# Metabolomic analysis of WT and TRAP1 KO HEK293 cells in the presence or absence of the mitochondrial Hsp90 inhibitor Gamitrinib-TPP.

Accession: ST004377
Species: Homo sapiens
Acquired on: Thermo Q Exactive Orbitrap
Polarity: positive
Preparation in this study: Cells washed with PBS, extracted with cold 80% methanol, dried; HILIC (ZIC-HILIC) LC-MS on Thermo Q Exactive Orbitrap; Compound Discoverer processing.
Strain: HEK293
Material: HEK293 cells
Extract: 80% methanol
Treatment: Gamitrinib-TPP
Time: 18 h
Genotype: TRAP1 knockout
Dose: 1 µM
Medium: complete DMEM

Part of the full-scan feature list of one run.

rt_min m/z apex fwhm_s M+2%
7.94 138.055 9.2e4 27 -
7.94 222.112 6.3e4 17 -
7.94 355.025 1.8e4 13 -
7.94 407.050 1.5e4 12 -
7.97 146.060 1.0e5 16 -
7.97 170.117 7.3e4 14 -
7.97 265.035 4.7e4 18 -
7.97 338.118 3.8e4 21 -
7.97 303.065 3.5e4 17 -
7.97 223.008 3.0e4 51 -
7.97 130.065 2.9e4 19 -
7.97 309.069 2.5e4 18 -
7.97 206.095 2.4e4 16 -
7.97 307.019 2.0e4 12 -
7.97 287.087 1.9e4 17 -
7.97 475.133 1.8e4 9 -
7.97 350.096 1.7e4 10 -
7.97 398.099 1.7e4 10 -
7.97 157.076 1.5e4 13 -
7.97 366.074 1.5e4 12 -
7.99 150.063 8.7e4 14 -
7.99 144.081 5.5e4 17 -
7.99 289.053 5.1e4 18 -
7.99 132.081 4.8e4 16 -
7.99 218.092 2.6e4 18 -
7.99 334.038 2.4e4 21 -
7.99 93.045 1.8e4 15 -
8.01 150.052 7.8e4 9 -
8.01 150.050 3.5e4 10 -
8.01 244.093 1.9e4 20 -
8.01 173.165 1.8e4 87 -
8.01 227.079 1.7e4 8 -
8.01 291.999 1.7e4 14 -
8.01 392.095 1.5e4 12 -
8.03 316.136 8.8e4 17 -
8.03 234.015 8.5e4 15 -
8.03 420.094 4.2e4 14 -
8.03 221.092 3.4e4 14 -
8.03 170.060 3.4e4 16 -
8.03 270.009 3.2e4 15 -
8.03 310.000 1.9e4 17 -
8.03 74.023 1.8e4 12 -
8.03 243.053 1.8e4 10 -
8.03 203.081 1.6e4 9 -
8.03 337.056 1.6e4 9 -
8.03 253.978 1.5e4 13 -
8.05 276.025 9.1e4 17 -
8.05 311.035 6.6e4 17 -
8.05 365.055 5.4e4 10 -
8.05 299.986 2.9e4 17 -
8.05 336.033 2.8e4 18 -
8.05 343.060 2.4e4 12 -
8.05 248.026 2.3e4 14 -
8.05 414.077 2.0e4 12 -
8.05 175.087 1.7e4 12 -
8.07 232.049 7.3e4 17 -
8.07 209.996 4.8e4 15 -
8.07 251.981 3.9e4 14 -
8.07 279.000 3.5e4 18 -
8.07 359.038 3.3e4 12 -
8.07 249.989 2.1e4 15 -
8.07 441.041 1.7e4 10 -
8.09 254.031 9.6e4 17 19
8.09 151.055 4.3e4 15 -
8.09 270.058 3.8e4 15 -
8.09 316.018 2.3e4 15 -
8.09 295.057 2.1e4 15 -
8.11 148.043 4.4e4 15 -
8.11 203.103 3.7e4 10 -
8.11 352.011 3.5e4 18 -
8.11 150.066 3.5e4 15 -
8.11 164.143 2.0e4 62 -
8.11 115.075 1.5e4 29 -
8.14 204.134 1.5e5 17 -
8.14 217.006 5.5e4 18 -
8.14 150.977 4.7e4 17 -
8.14 366.044 2.4e4 14 -
8.14 323.003 2.2e4 17 -
8.14 327.008 1.7e4 37 -
8.14 134.071 1.5e4 17 -
8.16 86.024 2.9e4 78 -
8.16 195.011 2.2e4 19 -
8.16 218.936 2.1e4 14 -
8.16 156.985 2.1e4 19 -
8.16 184.062 1.6e4 61 -
8.18 252.016 7.5e4 18 -
8.18 292.992 6.7e4 17 -
8.18 334.964 3.5e4 17 -
8.18 174.995 2.7e4 19 -
8.18 176.029 2.1e4 19 -
8.18 276.126 1.8e4 9 -
8.18 82.945 1.8e4 53 -
8.18 389.028 1.5e4 9 -
8.18 153.066 1.5e4 18 -
8.20 236.038 1.3e5 21 17
8.20 307.025 4.0e4 14 -
8.20 316.954 2.4e4 16 -
8.20 240.967 1.9e4 18 -
8.20 250.981 1.8e4 17 -
8.20 438.938 1.7e4 13 -
